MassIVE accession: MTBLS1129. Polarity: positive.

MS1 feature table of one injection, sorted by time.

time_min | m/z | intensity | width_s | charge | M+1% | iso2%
3.36 | 694.000 | 5.1e3 | 2 | - | - | -
3.36 | 725.001 | 5.0e3 | 3 | - | - | -
3.36 | 870.212 | 4.5e3 | 4 | - | - | -
3.36 | 940.522 | 4.5e3 | 3 | - | - | -
3.36 | 832.394 | 4.0e3 | 2 | - | - | -
3.36 | 490.275 | 8.5e3 | 1 | - | - | -
3.36 | 527.953 | 4.2e3 | 2 | - | - | -
3.36 | 623.327 | 4.0e3 | 5 | - | - | -
3.37 | 712.290 | 6.2e3 | 3 | - | - | -
3.37 | 594.549 | 5.1e3 | 3 | - | - | -
3.37 | 687.879 | 4.0e3 | 2 | 2 | 81 | -
3.37 | 641.247 | 1.0e4 | 2 | 3 | 99 | -
3.37 | 474.863 | 6.7e3 | 2 | 3 | 81 | -
3.37 | 481.189 | 5.5e3 | 2 | 2 | 56 | -
3.37 | 481.440 | 5.0e3 | 2 | - | - | -
3.37 | 628.594 | 4.7e3 | 1 | - | - | -
3.38 | 942.397 | 1.6e4 | 3 | 2 | 112 | -
3.38 | 610.542 | 7.4e3 | 3 | - | - | -
3.38 | 692.815 | 6.9e3 | 3 | - | - | -
3.38 | 508.949 | 5.3e3 | 2 | - | - | -
3.38 | 236.999 | 5.2e3 | 3 | - | - | -
3.38 | 508.787 | 4.5e3 | 2 | 3 | 129 | -
3.38 | 694.913 | 4.4e3 | 3 | - | - | -
3.38 | 610.340 | 4.0e3 | 2 | - | - | -
3.38 | 694.354 | 1.8e4 | 2 | 1 | 51 | -
3.38 | 736.405 | 4.4e3 | 2 | - | - | -
3.38 | 610.945 | 4.2e3 | 2 | - | - | -
3.38 | 736.652 | 4.0e3 | 2 | - | - | -
3.39 | 727.164 | 9.9e3 | 2 | - | - | -
3.39 | 279.092 | 8.8e3 | 46 | - | - | -
3.39 | 692.217 | 7.4e3 | 3 | - | - | -
3.39 | 726.663 | 6.7e3 | 2 | - | - | -
3.39 | 998.504 | 6.1e3 | 4 | - | - | -
3.39 | 758.566 | 5.0e3 | 3 | - | - | -
3.39 | 991.187 | 2.0e4 | 5 | - | - | -
3.39 | 755.054 | 2.0e4 | 3 | - | - | -
3.39 | 830.357 | 2.0e4 | 3 | - | - | -
3.39 | 830.560 | 1.5e4 | 3 | - | - | -
3.39 | 922.618 | 1.4e4 | 3 | - | - | -
3.39 | 922.505 | 1.4e4 | 4 | - | - | -
3.39 | 830.667 | 1.3e4 | 7 | - | - | -
3.39 | 922.393 | 1.2e4 | 1 | 3 | 88 | -
3.39 | 726.910 | 9.6e3 | 3 | 2 | 53 | -
3.39 | 998.878 | 7.1e3 | 4 | - | - | -
3.39 | 692.301 | 6.4e3 | 4 | - | - | -
3.39 | 830.856 | 6.3e3 | 3 | - | - | -
3.40 | 755.237 | 1.1e4 | 3 | - | - | -
3.40 | 922.840 | 7.9e3 | 3 | - | - | -
3.40 | 809.906 | 4.8e3 | 3 | - | - | -
3.40 | 755.416 | 4.6e3 | 2 | - | - | -
3.40 | 526.293 | 4.5e3 | 2 | - | - | -
3.41 | 427.678 | 1.1e4 | 2 | - | - | -
3.41 | 881.394 | 9.7e3 | 3 | - | - | -
3.41 | 922.954 | 5.6e3 | 3 | - | - | -
3.41 | 932.890 | 1.5e4 | 5 | - | - | -
3.41 | 583.287 | 6.8e3 | 2 | - | - | -
3.41 | 583.088 | 6.1e3 | 2 | - | - | -
3.41 | 583.490 | 4.4e3 | 2 | - | - | -
3.42 | 583.295 | 6.2e3 | 2 | - | - | -
3.42 | 237.002 | 4.9e3 | 2 | - | - | -
3.43 | 203.063 | 1.1e4 | 2 | - | - | -
3.43 | 542.717 | 5.1e3 | 2 | - | - | -
3.43 | 813.179 | 4.9e3 | 2 | - | - | -
3.43 | 720.375 | 4.7e3 | 5 | 2 | 58 | -
3.43 | 177.955 | 4.5e3 | 3 | - | - | -
3.43 | 721.387 | 4.0e3 | 1 | - | - | -
3.43 | 805.385 | 2.3e4 | 2 | - | - | -
3.43 | 805.181 | 1.9e4 | 2 | 1 | 17 | -
3.43 | 805.594 | 1.8e4 | 2 | - | - | -
3.43 | 842.598 | 1.3e4 | 2 | - | - | -
3.43 | 842.396 | 1.1e4 | 2 | - | - | -
3.43 | 804.983 | 9.7e3 | 2 | 1 | 71 | -
3.43 | 849.988 | 5.3e3 | 2 | - | - | -
3.43 | 843.202 | 4.9e3 | 2 | - | - | -
3.43 | 680.191 | 4.8e3 | 2 | - | - | -
3.43 | 812.779 | 4.5e3 | 2 | - | - | -
3.44 | 805.189 | 1.7e4 | 3 | 1 | 20 | -
3.44 | 805.794 | 1.3e4 | 2 | - | - | -
3.44 | 843.001 | 8.6e3 | 2 | - | - | -
3.44 | 873.941 | 7.0e3 | 2 | 2 | 100 | -
3.44 | 679.990 | 4.3e3 | 2 | - | - | -
3.44 | 842.802 | 1.1e4 | 2 | - | - | -
3.44 | 555.279 | 8.5e3 | 3 | 2 | 69 | -
3.44 | 505.450 | 4.7e3 | 2 | - | - | -
3.44 | 547.296 | 4.5e3 | 3 | 2 | 62 | -
3.45 | 723.411 | 1.7e4 | 2 | 2 | 46 | -
3.45 | 536.310 | 8.4e3 | 3 | 2 | 61 | -
3.45 | 370.521 | 6.4e3 | 3 | 3 | 71 | -
3.45 | 536.805 | 4.6e3 | 3 | - | - | -
3.45 | 963.872 | 4.3e3 | 2 | 3 | 143 | -
3.45 | 723.159 | 1.2e4 | 2 | 2 | 122 | -
3.45 | 732.896 | 6.7e3 | 2 | 2 | 67 | -
3.45 | 586.521 | 6.7e3 | 2 | - | - | -
3.45 | 623.295 | 5.6e3 | 2 | - | - | -
3.45 | 586.722 | 4.8e3 | 2 | - | - | -
3.45 | 797.050 | 4.1e3 | 2 | - | - | -
3.46 | 615.505 | 2.3e4 | 3 | 1 | 25 | -
3.46 | 769.373 | 2.0e4 | 2 | 2 | 61 | -
3.46 | 769.625 | 1.8e4 | 3 | - | - | -
3.46 | 638.015 | 1.3e4 | 2 | 3 | 98 | -
3.46 | 616.301 | 1.3e4 | 2 | - | - | -
3.46 | 769.124 | 1.1e4 | 2 | 1 | 60 | -
3.46 | 513.255 | 9.3e3 | 3 | 3 | 68 | -
3.46 | 513.084 | 5.4e3 | 3 | - | - | -
3.46 | 398.198 | 4.3e3 | 2 | - | - | -
3.46 | 616.105 | 2.5e4 | 3 | - | - | -
3.46 | 513.421 | 8.7e3 | 3 | 3 | 48 | -
3.46 | 513.091 | 5.1e3 | 3 | - | - | -
3.46 | 673.338 | 4.2e3 | 2 | - | - | -
3.47 | 724.852 | 1.1e4 | 3 | 3 | 72 | -
3.47 | 644.049 | 7.8e3 | 2 | 2 | 41 | -
3.47 | 732.390 | 6.9e3 | 2 | - | - | -
3.47 | 644.302 | 6.2e3 | 2 | - | - | -
3.47 | 304.965 | 5.5e3 | 2 | - | - | -
3.47 | 732.183 | 5.1e3 | 2 | - | - | -
3.47 | 677.085 | 4.4e3 | 2 | - | - | -
3.47 | 915.230 | 4.0e3 | 2 | - | - | -
3.47 | 573.279 | 2.5e4 | 2 | 2 | 47 | -
3.47 | 395.174 | 2.1e4 | 2 | 3 | 52 | -
3.47 | 592.252 | 1.7e4 | 2 | 2 | 58 | -
3.47 | 869.622 | 1.1e4 | 2 | - | - | -
3.47 | 869.823 | 1.0e4 | 2 | - | - | -
3.47 | 584.271 | 1.0e4 | 2 | 2 | 62 | -
3.47 | 724.687 | 9.3e3 | 2 | 3 | 140 | -
3.47 | 869.420 | 9.0e3 | 2 | - | - | -
3.47 | 870.023 | 7.9e3 | 2 | - | - | -
3.47 | 755.701 | 5.5e3 | 3 | 3 | 124 | -
3.47 | 563.322 | 5.2e3 | 2 | - | - | -
3.47 | 563.118 | 5.0e3 | 2 | - | - | -
3.47 | 870.225 | 4.7e3 | 2 | - | - | -
3.47 | 724.521 | 4.4e3 | 3 | - | - | -
3.47 | 869.225 | 4.1e3 | 2 | - | - | -
3.48 | 906.835 | 6.6e3 | 2 | - | - | -
3.48 | 907.039 | 6.5e3 | 2 | - | - | -
3.48 | 834.615 | 5.8e3 | 2 | - | - | -
3.48 | 906.635 | 4.3e3 | 3 | - | - | -
3.48 | 304.247 | 7.5e3 | 2 | - | - | -
3.48 | 755.867 | 6.9e3 | 2 | 3 | 76 | -
3.48 | 834.418 | 6.4e3 | 3 | - | - | -
3.48 | 834.841 | 6.2e3 | 3 | - | - | -
3.48 | 834.999 | 5.6e3 | 3 | - | - | -
3.48 | 720.795 | 5.1e3 | 2 | 2 | 68 | -
3.48 | 236.999 | 4.5e3 | 6 | - | - | -
3.49 | 672.323 | 8.1e3 | 2 | 2 | 48 | -
3.49 | 538.060 | 7.4e3 | 2 | - | - | -
3.49 | 774.408 | 5.3e3 | 3 | 2 | 83 | -
3.49 | 160.984 | 7.2e3 | 2 | - | - | -
3.49 | 672.575 | 7.2e3 | 2 | - | - | -
3.49 | 672.068 | 4.7e3 | 2 | - | - | -
3.49 | 703.570 | 4.6e3 | 7 | 1 | 42 | -
3.49 | 537.856 | 4.3e3 | 2 | - | - | -
3.49 | 629.382 | 4.1e3 | 2 | - | - | -
3.50 | 622.572 | 4.4e3 | 2 | - | - | -
3.50 | 331.208 | 6.8e3 | 4 | - | - | -
3.51 | 272.936 | 6.7e3 | 4 | - | - | -
3.51 | 98.984 | 4.2e3 | 3 | - | - | -
3.52 | 198.940 | 1.6e4 | 1 | - | - | -
3.52 | 188.917 | 8.3e3 | 1 | - | - | -
3.52 | 273.955 | 7.7e3 | 12 | - | - | -
3.52 | 280.096 | 7.6e3 | 2 | - | - | -
3.52 | 231.907 | 6.2e3 | 8 | - | - | -
3.53 | 671.037 | 4.6e3 | 1 | - | - | -
3.53 | 255.945 | 1.1e4 | 19 | - | - | -
3.53 | 559.765 | 5.2e3 | 2 | 2 | 43 | -
3.53 | 615.402 | 4.7e3 | 2 | - | - | -
3.53 | 559.516 | 4.5e3 | 2 | - | - | -
3.54 | 171.149 | 1.2e4 | 2 | - | - | -
3.56 | 678.774 | 2.5e4 | 3 | - | - | -
3.56 | 847.963 | 2.5e4 | 2 | 2 | 60 | -
3.56 | 848.213 | 2.2e4 | 2 | - | - | -
3.56 | 678.374 | 1.5e4 | 2 | - | - | -
3.56 | 847.712 | 1.2e4 | 2 | 1 | 56 | -
3.56 | 679.175 | 9.6e3 | 2 | - | - | -
3.56 | 686.162 | 7.6e3 | 2 | - | - | -
3.56 | 686.362 | 7.5e3 | 3 | - | - | -
3.56 | 816.800 | 4.6e3 | 2 | - | - | -
3.56 | 816.399 | 4.3e3 | 3 | - | - | -
3.56 | 678.972 | 1.6e4 | 2 | - | - | -
3.56 | 648.767 | 9.4e3 | 2 | 2 | 72 | -
3.56 | 685.958 | 4.8e3 | 2 | - | - | -
3.56 | 816.602 | 4.8e3 | 2 | - | - | -
3.56 | 686.566 | 4.7e3 | 2 | - | - | -
3.56 | 629.793 | 4.0e3 | 2 | - | - | -
3.57 | 779.402 | 7.7e3 | 2 | 3 | 112 | -
3.57 | 177.954 | 4.7e3 | 11 | - | - | -
3.58 | 971.296 | 5.6e3 | 2 | - | - | -
3.58 | 971.100 | 4.5e3 | 2 | - | - | -
3.59 | 640.981 | 9.4e3 | 2 | 3 | 108 | -
3.60 | 725.846 | 2.5e4 | 2 | 2 | 73 | -
3.60 | 733.828 | 2.0e4 | 2 | 2 | 65 | -
3.60 | 717.862 | 1.8e4 | 2 | 2 | 84 | -
3.60 | 489.556 | 1.5e4 | 2 | 3 | 71 | -
3.60 | 736.838 | 1.4e4 | 2 | 2 | 76 | -
3.60 | 471.579 | 1.4e4 | 2 | 3 | 91 | -
3.60 | 970.422 | 7.1e3 | 2 | 2 | 114 | -
3.60 | 728.851 | 7.0e3 | 2 | 2 | 80 | -
3.60 | 698.588 | 5.9e3 | 3 | - | - | -
3.60 | 698.794 | 4.5e3 | 2 | - | - | -
3.60 | 872.728 | 4.5e3 | 2 | 2 | 71 | -
3.60 | 779.322 | 4.2e3 | 1 | 2 | 70 | -
3.60 | 484.566 | 4.1e3 | 2 | - | - | -
3.60 | 367.420 | 4.0e3 | 2 | - | - | -
3.61 | 998.497 | 1.3e4 | 2 | 1 | 26 | -
3.61 | 718.363 | 1.1e4 | 3 | 2 | 59 | -
3.61 | 998.297 | 1.0e4 | 2 | - | - | -
3.61 | 733.071 | 8.6e3 | 2 | 3 | 105 | -
3.61 | 998.696 | 8.4e3 | 2 | - | - | -
3.61 | 563.804 | 7.0e3 | 2 | - | - | -
3.61 | 998.097 | 6.7e3 | 2 | 1 | 47 | -
3.61 | 703.575 | 5.8e3 | 17 | - | - | -
3.61 | 998.899 | 5.7e3 | 3 | - | - | -
3.61 | 236.168 | 5.2e3 | 3 | - | - | -
3.61 | 997.890 | 4.1e3 | 2 | - | - | -
3.61 | 832.082 | 8.8e3 | 2 | 3 | 95 | -
3.61 | 831.917 | 6.8e3 | 3 | 3 | 150 | -
3.61 | 607.300 | 4.3e3 | 2 | - | - | -
3.62 | 149.059 | 1.2e4 | 2 | - | - | -
3.62 | 430.329 | 8.4e3 | 2 | 1 | 27 | -
3.62 | 234.081 | 7.5e3 | 2 | - | - | -
3.62 | 272.936 | 6.8e3 | 5 | - | - | -
3.62 | 295.049 | 4.2e3 | 2 | - | - | -
3.63 | 646.325 | 1.9e4 | 2 | 2 | 120 | -
3.63 | 861.429 | 9.9e3 | 2 | 3 | 117 | -
3.63 | 233.202 | 7.5e3 | 2 | - | - | -
3.63 | 656.060 | 5.3e3 | 2 | - | - | -
3.64 | 312.151 | 4.9e3 | 2 | - | - | -
3.64 | 456.188 | 2.4e4 | 2 | 2 | 43 | -
3.64 | 531.744 | 7.0e3 | 2 | 2 | 60 | -
3.64 | 756.339 | 5.7e3 | 2 | - | - | -
3.64 | 475.161 | 5.1e3 | 2 | 2 | 44 | -
3.64 | 873.416 | 4.4e3 | 2 | - | - | -
3.64 | 874.412 | 4.1e3 | 3 | - | - | -
3.65 | 167.548 | 4.1e3 | 57 | - | - | -
3.65 | 788.932 | 4.0e3 | 2 | 2 | 71 | -
3.66 | 272.933 | 6.8e3 | 2 | - | - | -
3.66 | 625.018 | 4.4e3 | 2 | 3 | 124 | -
3.66 | 236.999 | 4.9e3 | 10 | - | - | -
3.68 | 771.919 | 4.3e3 | 2 | - | - | -
3.68 | 737.400 | 4.1e3 | 2 | - | - | -
3.69 | 272.936 | 7.3e3 | 3 | - | - | -
3.69 | 160.986 | 7.9e3 | 26 | - | - | -
3.70 | 547.780 | 4.0e3 | 2 | - | - | -
3.72 | 904.179 | 4.0e3 | 2 | - | - | -
3.72 | 296.161 | 5.8e3 | 4 | - | - | -
3.73 | 315.136 | 7.0e3 | 4 | 2 | 44 | -
3.73 | 343.166 | 6.7e3 | 4 | - | - | -
3.73 | 399.768 | 4.5e3 | 11 | - | - | -
3.73 | 913.650 | 4.2e3 | 3 | 2 | 61 | -
3.73 | 759.573 | 5.0e3 | 10 | - | - | -
3.73 | 177.950 | 4.4e3 | 4 | - | - | -
3.75 | 255.945 | 1.1e4 | 17 | - | - | -
3.75 | 236.999 | 4.9e3 | 16 | - | - | -
3.76 | 326.083 | 7.3e3 | 2 | - | - | -
3.76 | 477.211 | 4.9e3 | 2 | - | - | -
3.77 | 762.250 | 2.6e4 | 2 | - | - | -
3.77 | 914.495 | 2.5e4 | 2 | - | - | -
3.77 | 761.584 | 2.0e4 | 3 | 1 | 46 | -
3.77 | 773.169 | 1.8e4 | 2 | 2 | 54 | -
3.77 | 773.416 | 1.6e4 | 2 | - | - | -
3.77 | 914.694 | 1.4e4 | 2 | - | - | -
3.77 | 913.692 | 1.2e4 | 2 | - | - | -
3.77 | 772.914 | 8.9e3 | 2 | - | - | -
3.77 | 768.070 | 7.6e3 | 3 | 3 | 125 | -
3.77 | 921.885 | 7.2e3 | 2 | - | - | -
3.77 | 921.483 | 6.1e3 | 2 | 1 | 35 | -
3.77 | 922.087 | 5.4e3 | 3 | - | - | -
3.77 | 658.635 | 4.7e3 | 2 | - | - | -
3.78 | 768.241 | 8.6e3 | 3 | 3 | 93 | -
3.78 | 921.686 | 8.1e3 | 2 | - | - | -
3.79 | 665.138 | 5.5e3 | 2 | - | - | -
3.79 | 664.935 | 5.1e3 | 3 | - | - | -
3.79 | 664.736 | 4.2e3 | 2 | - | - | -
3.79 | 665.338 | 4.1e3 | 3 | - | - | -
3.79 | 554.453 | 4.0e3 | 2 | - | - | -
3.80 | 231.907 | 5.9e3 | 20 | - | - | -
3.80 | 399.772 | 5.5e3 | 4 | - | - | -
3.80 | 505.723 | 2.5e4 | 2 | 2 | 47 | -
3.80 | 855.407 | 6.1e3 | 3 | 1 | 40 | -
3.80 | 524.694 | 5.0e3 | 1 | 2 | 53 | -
3.80 | 177.954 | 4.6e3 | 29 | - | - | -
3.81 | 653.733 | 6.6e3 | 3 | - | - | -
3.81 | 653.330 | 5.2e3 | 1 | - | - | -
3.82 | 653.531 | 7.4e3 | 2 | - | - | -
3.82 | 653.932 | 5.4e3 | 2 | - | - | -
3.82 | 272.933 | 7.1e3 | 30 | - | - | -
3.82 | 204.175 | 5.0e3 | 2 | - | - | -
3.82 | 802.429 | 5.0e3 | 2 | 3 | 112 | -
3.83 | 676.799 | 1.2e4 | 2 | - | - | -
3.83 | 844.248 | 4.1e3 | 2 | - | - | -
3.83 | 657.823 | 7.7e3 | 2 | 2 | 72 | -
3.84 | 583.300 | 5.2e3 | 2 | 2 | 75 | -
3.85 | 758.568 | 1.5e4 | 26 | 1 | 44 | -
3.85 | 997.720 | 4.4e3 | 3 | - | - | -
3.85 | 844.453 | 6.1e3 | 3 | - | - | -
3.85 | 997.599 | 5.1e3 | 2 | - | - | -
3.86 | 844.708 | 5.8e3 | 2 | - | - | -
3.86 | 393.223 | 7.6e3 | 3 | - | - | -
3.86 | 780.550 | 6.9e3 | 22 | - | - | -
3.86 | 398.762 | 5.3e3 | 23 | 2 | 46 | -
3.87 | 353.234 | 4.2e3 | 3 | - | - | -
3.87 | 160.986 | 8.1e3 | 100 | - | - | -
3.88 | 714.950 | 7.3e3 | 3 | - | - | -
3.88 | 714.667 | 5.2e3 | 3 | - | - | -
3.88 | 834.097 | 4.4e3 | 3 | - | - | -
3.88 | 714.807 | 6.4e3 | 3 | - | - | -
3.88 | 833.770 | 6.1e3 | 3 | 2 | 62 | -
3.88 | 715.091 | 5.5e3 | 3 | - | - | -
3.88 | 833.606 | 5.3e3 | 3 | 3 | 107 | -
3.89 | 808.572 | 4.7e3 | 3 | - | - | -
3.89 | 745.907 | 5.3e3 | 3 | 3 | 90 | -
3.90 | 746.068 | 5.9e3 | 3 | - | - | -
3.90 | 231.910 | 5.2e3 | 2 | - | - | -
3.91 | 807.934 | 6.9e3 | 3 | - | - | -
3.91 | 622.511 | 5.7e3 | 2 | - | - | -
3.91 | 808.584 | 5.3e3 | 2 | - | - | -
3.91 | 777.884 | 4.7e3 | 2 | - | - | -
3.91 | 808.100 | 4.3e3 | 3 | - | - | -
3.92 | 782.565 | 1.1e4 | 21 | - | - | -
3.92 | 784.582 | 7.6e3 | 22 | - | - | -
3.92 | 622.308 | 5.8e3 | 2 | - | - | -
3.94 | 993.331 | 4.2e3 | 1 | - | - | -
3.94 | 842.187 | 4.0e3 | 2 | - | - | -
3.94 | 842.455 | 4.4e3 | 2 | - | - | -
3.95 | 786.599 | 1.1e4 | 26 | - | - | -
3.95 | 231.907 | 4.9e3 | 2 | - | - | -
3.95 | 827.736 | 4.6e3 | 2 | - | - | -
3.95 | 724.530 | 5.4e3 | 5 | - | - | -
3.96 | 399.769 | 7.4e3 | 23 | - | - | -
3.96 | 806.563 | 4.5e3 | 9 | - | - | -
3.98 | 783.569 | 5.4e3 | 15 | - | - | -
3.99 | 787.604 | 5.4e3 | 12 | - | - | -
3.99 | 634.833 | 5.3e3 | 2 | - | - | -
3.99 | 783.570 | 5.1e3 | 14 | - | - | -
3.99 | 635.085 | 4.5e3 | 1 | - | - | -
4.00 | 715.048 | 5.5e3 | 2 | - | - | -
4.00 | 714.380 | 1.0e4 | 3 | 1 | 32 | -
4.01 | 393.223 | 5.4e3 | 4 | - | - | -
4.01 | 316.052 | 1.3e4 | 2 | - | - | -
4.01 | 188.919 | 1.2e4 | 1 | - | - | -
4.01 | 273.955 | 6.9e3 | 5 | - | - | -
4.02 | 887.912 | 6.0e3 | 4 | - | - | -
4.02 | 810.597 | 5.0e3 | 15 | - | - | -
4.03 | 660.093 | 7.1e3 | 3 | - | - | -
4.03 | 660.346 | 6.0e3 | 2 | - | - | -
4.03 | 887.776 | 5.0e3 | 3 | - | - | -
4.03 | 888.067 | 4.7e3 | 3 | - | - | -
4.04 | 738.055 | 1.5e4 | 2 | 3 | 108 | -
4.05 | 236.999 | 4.7e3 | 2 | - | - | -
4.05 | 780.070 | 4.2e3 | 2 | - | - | -
4.06 | 785.579 | 4.0e3 | 2 | - | - | -
4.07 | 853.107 | 6.1e3 | 2 | 3 | 126 | -
4.08 | 846.784 | 1.9e4 | 2 | 3 | 143 | -
4.08 | 853.275 | 8.2e3 | 3 | - | - | -
4.08 | 846.618 | 6.5e3 | 3 | - | - | -
4.08 | 804.670 | 4.8e3 | 3 | - | - | -
4.08 | 850.776 | 4.0e3 | 3 | - | - | -
4.09 | 983.919 | 5.0e3 | 5 | - | - | -
4.09 | 858.456 | 4.2e3 | 2 | - | - | -
4.10 | 948.852 | 6.2e3 | 3 | - | - | -
4.10 | 973.167 | 4.8e3 | 3 | - | - | -
4.10 | 885.595 | 7.8e3 | 3 | - | - | -
4.12 | 989.513 | 1.1e4 | 3 | 3 | 109 | -
4.12 | 989.342 | 7.7e3 | 3 | 3 | 159 | -
4.12 | 853.860 | 6.3e3 | 2 | - | - | -
4.12 | 995.836 | 5.8e3 | 2 | 3 | 95 | -
4.12 | 848.440 | 5.4e3 | 3 | - | - | -
4.12 | 848.294 | 5.2e3 | 2 | - | - | -
4.12 | 996.339 | 4.9e3 | 3 | - | - | -
4.12 | 848.584 | 4.8e3 | 3 | - | - | -
4.13 | 996.004 | 6.4e3 | 3 | - | - | -
4.13 | 854.009 | 5.0e3 | 3 | - | - | -
4.13 | 299.111 | 5.6e3 | 3 | - | - | -
4.13 | 800.091 | 5.4e3 | 2 | - | - | -
4.14 | 900.968 | 8.4e3 | 2 | - | - | -
4.14 | 810.603 | 4.8e3 | 8 | - | - | -
4.14 | 993.340 | 4.2e3 | 5 | - | - | -
4.15 | 900.717 | 5.5e3 | 3 | - | - | -
4.15 | 988.704 | 1.7e4 | 2 | - | - | -
4.15 | 782.565 | 9.1e3 | 10 | - | - | -
4.16 | 933.835 | 8.4e3 | 3 | - | - | -
4.16 | 933.722 | 6.7e3 | 3 | - | - | -
4.16 | 808.580 | 6.3e3 | 18 | - | - | -
4.16 | 993.177 | 4.4e3 | 3 | - | - | -
4.16 | 771.078 | 1.2e4 | 2 | 3 | 136 | -
4.16 | 987.588 | 7.2e3 | 3 | - | - | -
4.16 | 990.937 | 7.2e3 | 4 | - | - | -
4.16 | 991.174 | 5.1e3 | 3 | - | - | -
4.17 | 990.224 | 4.2e3 | 2 | - | - | -
4.17 | 375.233 | 4.3e3 | 2 | - | - | -
4.18 | 828.432 | 4.4e3 | 1 | - | - | -
4.19 | 393.223 | 1.0e4 | 3 | - | - | -
4.19 | 848.606 | 9.7e3 | 2 | 3 | 90 | -
4.19 | 848.442 | 6.8e3 | 3 | 3 | 134 | -
4.19 | 856.178 | 5.5e3 | 3 | - | - | -
4.20 | 856.327 | 5.0e3 | 2 | - | - | -
4.21 | 487.154 | 4.4e3 | 2 | - | - | -
4.21 | 856.040 | 4.1e3 | 2 | - | - | -
4.21 | 357.137 | 4.7e3 | 4 | - | - | -
4.22 | 844.635 | 5.5e3 | 3 | - | - | -
4.23 | 266.174 | 7.4e3 | 2 | - | - | -
